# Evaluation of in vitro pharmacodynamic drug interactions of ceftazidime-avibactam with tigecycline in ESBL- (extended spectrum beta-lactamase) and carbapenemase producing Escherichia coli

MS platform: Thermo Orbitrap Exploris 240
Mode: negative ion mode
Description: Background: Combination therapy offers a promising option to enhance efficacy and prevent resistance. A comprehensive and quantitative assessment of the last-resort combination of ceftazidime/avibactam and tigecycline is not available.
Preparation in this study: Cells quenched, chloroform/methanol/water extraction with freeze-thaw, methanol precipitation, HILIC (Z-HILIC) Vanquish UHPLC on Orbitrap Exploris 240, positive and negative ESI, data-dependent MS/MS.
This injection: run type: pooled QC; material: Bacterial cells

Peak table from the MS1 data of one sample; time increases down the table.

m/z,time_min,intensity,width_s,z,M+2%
61.0183,15.59,1.6e6,2,-,-
60.0173,15.60,2.3e6,4,-,-
73.0296,15.60,4.1e5,9,-,-
313.9313,15.61,3.2e5,35,-,-
314.9307,15.61,1.2e5,35,-,-
61.0182,15.62,1.8e6,6,-,-
89.0245,15.63,5.4e5,7,-,-
60.0173,15.64,2.3e6,3,1,-
60.0173,15.66,2.2e6,2,1,-
141.0171,15.67,1.6e6,20,-,-
172.9581,15.67,6.4e5,14,-,-
286.9122,15.68,4.6e5,38,-,-
382.5512,15.68,1.9e5,16,2,-
60.0173,15.70,2.3e6,5,1,-
61.0182,15.71,1.7e6,8,-,-
89.0245,15.72,5.5e5,4,-,-
432.5591,15.72,2.9e5,12,2,-
73.0296,15.73,3.9e5,4,-,-
524.6268,15.75,2.3e5,6,2,-
481.9778,15.75,1.5e5,11,1,-
173.0045,15.75,1.1e5,193,-,-
165.0196,15.76,4.0e5,15,-,-
136.8634,15.76,1.6e5,6,-,-
840.6983,15.76,1.1e5,5,1,-
60.0174,15.77,2.2e6,2,-,-
83.0252,15.77,9.3e5,9,-,-
106.0412,15.77,6.8e5,2,-,-
60.0173,15.80,2.2e6,5,-,-
182.9218,15.80,1.2e5,62,-,-
668.1653,15.81,5.3e5,5,3,-
134.8948,15.81,3.8e5,9,-,-
132.8680,15.82,6.7e5,3,-,-
125.9005,15.82,3.6e5,115,-,-
220.9712,15.83,2.4e5,58,-,-
306.0769,15.83,1.2e5,10,-,-
89.0245,15.85,6.1e5,15,-,-
132.8680,15.87,6.7e5,5,-,-
61.9891,15.87,1.6e5,3,-,-
60.0173,15.88,2.3e6,6,-,-
278.0007,15.91,2.4e5,167,-,-
136.8634,15.91,1.9e5,9,-,-
61.0182,15.93,1.8e6,11,-,-
250.9818,15.93,6.5e5,179,-,-
134.8948,15.93,3.2e5,3,-,-
179.0384,15.93,1.8e5,15,-,-
247.8973,15.94,2.0e5,86,1,-
61.0183,15.96,1.6e6,3,-,-
132.8681,15.99,7.7e5,53,-,-
172.9581,15.99,7.5e5,15,-,-
134.8948,15.99,2.8e5,9,-,-
136.8634,15.99,1.9e5,13,-,-
201.0258,16.00,1.2e5,116,-,-
89.0245,16.01,6.1e5,9,-,-
165.0196,16.01,4.4e5,3,-,-
60.0173,16.04,2.3e6,4,-,-
179.0384,16.04,1.7e5,3,-,-
172.9582,16.06,8.2e5,14,-,-
61.0182,16.08,1.8e6,9,-,-
258.8819,16.08,2.3e5,130,-,-
179.0383,16.09,1.6e5,3,-,-
165.0196,16.11,5.0e5,11,-,-
134.8949,16.11,3.4e5,4,-,-
73.0296,16.12,3.9e5,5,-,-
293.0288,16.12,1.0e5,43,-,-
719.4999,16.13,1.0e5,5,3,-
196.9764,16.14,1.5e5,5,-,-
60.0173,16.15,2.3e6,2,-,-
252.9788,16.15,2.6e5,165,-,-
208.9348,16.17,1.5e6,38,-,-
210.9319,16.17,6.0e5,153,-,-
179.0384,16.19,1.7e5,8,-,-
141.0171,16.21,1.3e6,13,-,-
73.0296,16.21,3.7e5,6,1,-
60.0174,16.22,2.2e6,2,-,-
116.9287,16.23,7.6e5,6,-,-
106.0412,16.23,5.3e5,4,-,-
61.0182,16.26,1.7e6,6,-,-
172.9582,16.26,8.4e5,3,-,-
123.9023,16.27,7.0e5,4,-,-
535.0850,16.27,1.8e5,23,2,-
89.0245,16.28,6.3e5,5,1,-
60.0174,16.29,2.3e6,3,-,-
364.8899,16.29,1.2e5,122,-,-
61.0182,16.30,1.7e6,4,-,-
60.0174,16.32,2.1e6,4,-,-
83.0252,16.33,8.9e5,33,-,-
106.0412,16.33,6.9e5,5,1,-
65.0146,16.33,4.8e5,12,-,-
73.0296,16.33,4.0e5,8,-,-
134.8949,16.33,3.4e5,11,-,-
136.8634,16.34,1.3e5,20,-,-
134.8951,16.35,3.4e5,4,-,-
61.0182,16.37,1.7e6,2,-,-
89.0245,16.39,5.8e5,5,-,-
133.0144,16.41,2.1e6,86,-,-
141.0172,16.41,1.2e6,5,-,-
123.9022,16.41,7.5e5,6,-,-
191.0200,16.41,3.8e5,98,-,-
61.0182,16.42,1.7e6,3,-,-
208.9348,16.42,1.5e6,10,-,-
288.9092,16.42,2.9e5,124,-,-
196.9028,16.43,1.2e5,62,-,-
172.9581,16.45,9.7e5,12,-,-
286.9122,16.45,7.5e5,126,-,-
205.0356,16.46,1.1e5,40,-,-
83.0252,16.47,8.0e5,8,-,-
61.0182,16.48,1.7e6,4,-,-
73.0296,16.48,4.0e5,13,1,-
134.8948,16.48,3.4e5,4,-,-
209.9344,16.48,1.5e5,124,-,-
208.9348,16.49,1.4e6,5,-,-
123.9023,16.49,6.5e5,11,-,-
287.9118,16.49,1.1e5,122,-,-
123.9023,16.50,5.1e5,4,-,-
65.0146,16.50,4.6e5,11,-,-
68.0143,16.50,2.1e5,72,-,-
273.8833,16.51,2.3e5,117,-,-
60.0173,16.55,2.2e6,7,-,-
208.9348,16.57,1.4e6,67,-,-
195.9061,16.57,8.4e5,94,-,-
61.9891,16.57,1.2e5,4,-,-
61.0182,16.58,1.7e6,15,-,-
83.0252,16.58,9.1e5,6,-,-
106.0412,16.59,8.3e5,9,-,-
145.0523,16.59,1.0e5,3,-,-
60.0174,16.60,2.2e6,2,-,-
89.0245,16.60,6.1e5,13,-,-
116.9287,16.61,1.1e6,23,-,-
192.9116,16.61,2.8e5,86,-,-
60.0173,16.62,2.2e6,13,-,-
73.0296,16.65,4.2e5,5,-,-
106.0412,16.68,5.8e5,4,-,-
73.0296,16.68,4.1e5,7,-,-
235.9538,16.70,2.6e5,150,-,-
136.8634,16.70,1.2e5,13,-,-
61.0182,16.72,1.7e6,2,-,-
314.9307,16.73,1.9e5,137,-,-
116.9287,16.75,1.1e6,6,-,-
83.0252,16.75,7.7e5,4,-,-
65.0146,16.75,6.2e5,16,-,-
89.0245,16.75,5.9e5,16,-,-
272.8834,16.78,1.2e6,117,-,-
172.9581,16.78,1.2e6,22,-,-
73.0296,16.78,3.9e5,2,-,-
165.0195,16.78,3.0e5,53,-,-
136.8634,16.80,1.2e5,28,-,-
350.8612,16.81,1.8e5,90,1,-
83.0252,16.82,1.0e6,6,-,-
73.0296,16.84,3.8e5,3,-,-
237.9532,16.84,1.3e5,127,-,-
60.0173,16.85,2.2e6,8,-,-
116.9287,16.85,1.1e6,5,-,-
236.9531,16.85,9.3e5,198,-,-
61.0182,16.86,1.7e6,11,-,-
73.0296,16.90,3.9e5,5,-,-
65.0146,16.91,5.1e5,9,-,-
134.8949,16.91,2.8e5,6,-,-
173.9579,16.91,1.1e5,6,-,-
60.0173,16.93,2.2e6,4,-,-
116.9287,16.93,1.1e6,3,-,-
83.0252,16.93,8.1e5,5,-,-
68.0143,16.94,2.5e5,26,-,-
89.0245,16.95,5.6e5,6,-,-
141.0171,16.96,1.2e6,18,-,-
61.0182,17.00,1.7e6,4,-,-
60.0173,17.01,2.3e6,6,1,-
83.0252,17.02,8.1e5,6,-,-
73.0296,17.04,3.9e5,8,-,-
83.0252,17.09,8.2e5,3,-,-
65.0146,17.09,5.3e5,4,-,-
173.9579,17.11,1.2e5,9,-,-
61.0182,17.12,1.7e6,9,-,-
106.0412,17.13,8.0e5,10,-,-
73.0296,17.13,4.2e5,17,-,-
60.0173,17.14,2.0e6,4,-,-
60.0173,17.16,2.2e6,4,-,-
83.0252,17.17,8.2e5,4,-,-
60.0173,17.19,2.2e6,7,-,-
61.0181,17.19,1.6e6,3,-,-
141.0171,17.22,1.2e6,3,-,-
83.0252,17.22,1.0e6,3,-,-
133.0144,17.23,1.1e6,41,-,-
106.0412,17.23,9.1e5,3,-,-
173.9578,17.24,1.1e5,5,-,-
61.0182,17.25,1.7e6,6,-,-
121.0297,17.25,1.8e5,44,-,-
75.0089,17.26,1.3e5,266,-,-
60.0173,17.30,2.1e6,2,-,-
83.0252,17.31,1.4e6,11,-,-
65.0146,17.31,8.4e5,3,1,-
91.0303,17.31,2.7e5,24,-,-
107.0365,17.31,1.6e5,3,-,-
145.0522,17.31,1.5e5,2,-,-
124.0518,17.31,1.5e5,7,-,-
65.9986,17.31,1.3e5,4,-,-
122.0362,17.31,1.3e5,3,-,-
136.0518,17.31,1.3e5,3,-,-
132.0569,17.31,1.2e5,6,-,-
130.0412,17.31,1.1e5,3,-,-
148.0518,17.31,1.0e5,4,-,-
134.0362,17.31,1.0e5,4,-,-
60.0173,17.34,2.1e6,4,1,-
132.8680,17.34,4.3e5,38,-,-
136.8634,17.35,1.3e5,12,-,-
173.9579,17.36,1.1e5,7,-,-
60.0174,17.38,2.1e6,2,-,-
141.0171,17.39,1.2e6,14,-,-
179.0384,17.41,1.9e5,63,-,-
83.0251,17.43,9.7e5,3,-,-
65.0146,17.43,5.5e5,5,-,-
172.9581,17.44,1.3e6,51,-,-
61.0182,17.45,1.7e6,3,-,-
132.8680,17.45,4.5e5,3,-,-
60.0173,17.47,2.3e6,6,1,-
127.0015,17.47,2.2e5,54,-,-
83.0252,17.48,7.5e5,2,-,-
154.9476,17.48,2.8e5,129,-,-
256.9613,17.49,1.1e5,106,-,-
65.0146,17.52,4.7e5,3,-,-
73.0296,17.54,4.3e5,11,-,-
132.8680,17.54,4.2e5,4,-,-
136.8634,17.54,1.2e5,18,-,-
60.0174,17.55,2.0e6,4,-,-
61.0182,17.55,1.8e6,6,-,-
173.9579,17.55,1.2e5,4,-,-
60.0174,17.57,2.1e6,2,-,-
65.0146,17.57,5.2e5,2,-,-
60.0173,17.58,2.1e6,3,-,-
83.0252,17.58,8.9e5,7,-,-
106.0412,17.58,6.5e5,12,-,-
132.8680,17.58,4.4e5,13,-,-
328.9593,17.58,1.4e5,126,-,-
121.0297,17.60,1.8e5,22,1,-
123.9022,17.62,6.5e5,34,-,-
60.0173,17.63,2.2e6,4,-,-
61.0182,17.63,1.7e6,3,-,-
313.9313,17.65,4.0e5,139,-,-
60.0174,17.66,2.0e6,3,1,-
166.9840,17.66,2.4e5,221,-,-
83.0252,17.67,9.1e5,7,-,-
65.0146,17.67,5.0e5,8,-,-
165.0195,17.67,2.6e5,19,-,-
173.9580,17.68,1.2e5,29,-,-
60.0174,17.69,2.1e6,4,1,-
172.9581,17.70,1.3e6,21,-,-
141.0171,17.70,1.2e6,19,-,-
208.9348,17.70,1.1e6,26,-,-
355.9785,17.71,1.1e5,128,-,-
232.9249,17.72,4.7e5,132,-,-
61.0182,17.73,1.7e6,8,-,-
60.0173,17.74,2.2e6,5,-,-
73.0296,17.74,3.9e5,8,-,-
121.0297,17.74,1.7e5,26,-,-
89.0245,17.76,6.3e5,27,-,-
60.0174,17.78,2.0e6,2,-,-
106.0412,17.79,1.5e6,3,1,-
83.0252,17.79,1.2e6,8,-,-
65.0146,17.79,6.1e5,10,-,-
132.8680,17.79,5.2e5,6,-,-
107.0365,17.79,1.3e5,3,-,-
145.0522,17.79,1.2e5,3,-,-
134.0361,17.79,1.1e5,3,-,-
136.0518,17.79,1.1e5,3,-,-
122.0361,17.79,1.1e5,3,-,-
61.0182,17.83,1.6e6,3,-,-
89.0245,17.85,5.8e5,6,-,-
60.0174,17.87,2.1e6,2,-,-
61.0182,17.88,1.7e6,8,-,-
89.0245,17.88,5.5e5,26,-,-
60.0173,17.89,2.2e6,3,1,-
145.0522,17.89,1.2e5,7,-,-
106.0412,17.90,1.2e6,4,-,-
132.8680,17.90,5.2e5,4,-,-
60.0174,17.94,2.0e6,2,-,-
167.8369,17.94,5.0e5,6,-,-
136.8634,17.96,1.5e5,17,-,-
83.0252,18.00,9.4e5,5,-,-
106.0412,18.00,8.5e5,3,-,-
141.0171,18.02,1.0e6,29,-,-
146.9662,18.02,2.5e5,79,-,-
106.0412,18.06,2.1e6,8,-,-
65.0146,18.06,9.9e5,14,-,-
65.9986,18.06,1.3e5,6,-,-
167.8369,18.08,1.7e6,7,-,-
136.8634,18.08,2.0e5,7,-,-
83.0252,18.12,1.5e6,7,-,-
65.0146,18.12,1.1e6,4,-,-
155.0020,18.12,9.9e5,143,-,-
132.0569,18.12,1.8e5,11,-,-
121.0297,18.12,1.3e5,14,-,-
148.0519,18.12,1.1e5,15,-,-
60.0174,18.14,2.3e6,4,-,-
170.8335,18.15,1.4e5,33,-,-
168.8365,18.16,1.0e5,32,-,-
61.0181,18.19,1.8e6,2,-,-
73.0296,18.20,4.8e5,4,-,-
163.0628,18.20,1.1e5,11,-,-
106.0412,18.21,2.3e6,7,1,-
83.0252,18.21,1.5e6,4,-,-
145.0522,18.21,2.3e5,5,-,-
107.0365,18.21,2.0e5,5,-,-
130.0413,18.21,1.5e5,11,-,-
131.0365,18.21,1.1e5,2,-,-
136.0518,18.21,1.1e5,15,-,-
136.8634,18.24,2.8e5,11,-,-
65.0146,18.25,1.2e6,7,-,-
134.8949,18.25,3.4e5,31,-,-
61.0182,18.26,2.0e6,9,-,-
123.9023,18.30,7.8e5,17,-,-
73.0296,18.30,5.2e5,6,-,-
106.0412,18.33,1.9e6,3,-,-
136.8634,18.33,3.3e5,4,-,-
121.0297,18.34,1.1e5,3,-,-
60.0174,18.35,2.3e6,3,-,-
65.0146,18.35,9.7e5,5,-,-
145.0522,18.36,2.6e5,5,1,-
61.0182,18.37,1.9e6,2,-,-
131.0365,18.37,1.3e5,6,-,-
136.8634,18.39,3.6e5,3,-,-
134.8948,18.39,3.4e5,3,-,-
66.0099,18.39,1.9e5,3,-,-
108.0205,18.39,1.1e5,4,-,-
90.0099,18.39,1.1e5,5,-,-
73.0296,18.40,5.3e5,9,-,-
61.0182,18.41,1.9e6,4,-,-
65.0146,18.42,1.3e6,4,-,-
61.0182,18.45,1.9e6,9,-,-
123.9023,18.46,6.9e5,4,-,-
136.8634,18.46,4.0e5,4,-,-
83.0252,18.47,2.0e6,9,-,-
65.9986,18.47,2.2e5,3,-,-
66.0099,18.47,1.4e5,2,-,-
65.0146,18.51,2.2e6,3,-,-
132.8681,18.51,1.6e6,63,-,-
109.0409,18.51,8.0e5,5,-,-
68.0143,18.51,5.3e5,6,1,-
136.8634,18.51,3.7e5,4,-,-
66.0099,18.51,1.9e5,4,-,-
131.0365,18.51,1.8e5,3,-,-
169.8371,18.51,1.5e5,4,-,-
83.0252,18.52,2.1e6,2,-,-
73.0296,18.52,5.8e5,6,-,-
141.0172,18.54,6.5e5,72,-,-
68.0143,18.55,5.2e5,6,1,-
124.0518,18.55,5.1e5,5,1,-
131.0365,18.55,2.0e5,4,-,-
169.8311,18.55,1.6e5,4,-,-
194.8559,18.58,7.7e5,50,-,-
196.8531,18.58,5.7e5,50,-,-
61.0182,18.59,2.0e6,8,-,-
60.0174,18.60,2.3e6,2,1,-
107.0365,18.63,4.7e5,4,-,-
145.0522,18.63,4.0e5,4,-,-
130.0413,18.63,3.0e5,3,-,-
186.0789,18.63,2.3e5,5,-,-
204.9350,18.63,2.0e5,2,-,-
134.0362,18.63,1.7e5,5,-,-
116.0257,18.63,1.2e5,3,-,-
104.0256,18.63,1.0e5,3,-,-
65.0146,18.64,2.2e6,2,-,-
83.0252,18.64,2.0e6,5,-,-
73.0296,18.64,5.8e5,3,-,-
90.0099,18.64,1.2e5,2,-,-
108.0205,18.64,1.1e5,3,-,-
198.8512,18.66,2.0e5,53,-,-
123.9023,18.69,6.8e5,2,-,-
65.0146,18.70,2.0e6,11,-,-
136.8634,18.70,3.9e5,10,-,-
61.0182,18.72,2.0e6,9,-,-
116.9287,18.72,1.0e6,108,-,-
123.9023,18.72,7.3e5,5,-,-
221.8749,18.72,1.5e5,44,-,-
109.0409,18.76,1.6e6,9,-,-
91.0303,18.76,1.3e6,5,-,-
107.0365,18.76,1.1e6,4,-,-
132.0569,18.76,8.3e5,6,-,-
68.0143,18.76,8.1e5,6,1,-
92.0255,18.76,7.1e5,7,-,-
131.0365,18.76,4.9e5,3,-,-
65.9986,18.76,4.0e5,8,-,-
136.0518,18.76,3.8e5,4,-,-
123.0566,18.76,3.6e5,9,-,-
105.0460,18.76,3.6e5,4,-,-
122.0362,18.76,3.0e5,8,-,-
150.0675,18.76,2.8e5,9,-,-
66.0099,18.76,2.7e5,4,-,-
90.0099,18.76,2.6e5,4,-,-
116.0256,18.76,2.1e5,4,-,-
144.0570,18.76,2.1e5,4,-,-
104.0256,18.76,2.1e5,4,-,-
99.0202,18.76,2.0e5,4,-,-
149.0471,18.76,1.9e5,4,-,-
96.0569,18.76,1.8e5,4,-,-
108.0205,18.76,1.7e5,4,-,-
115.0515,18.76,1.1e5,8,-,-
137.0359,18.76,1.1e5,4,-,-
85.9997,18.76,1.0e5,66,-,-
61.0182,18.77,1.9e6,4,-,-
147.0679,18.77,2.7e5,4,-,-
171.0679,18.78,7.0e5,9,-,-
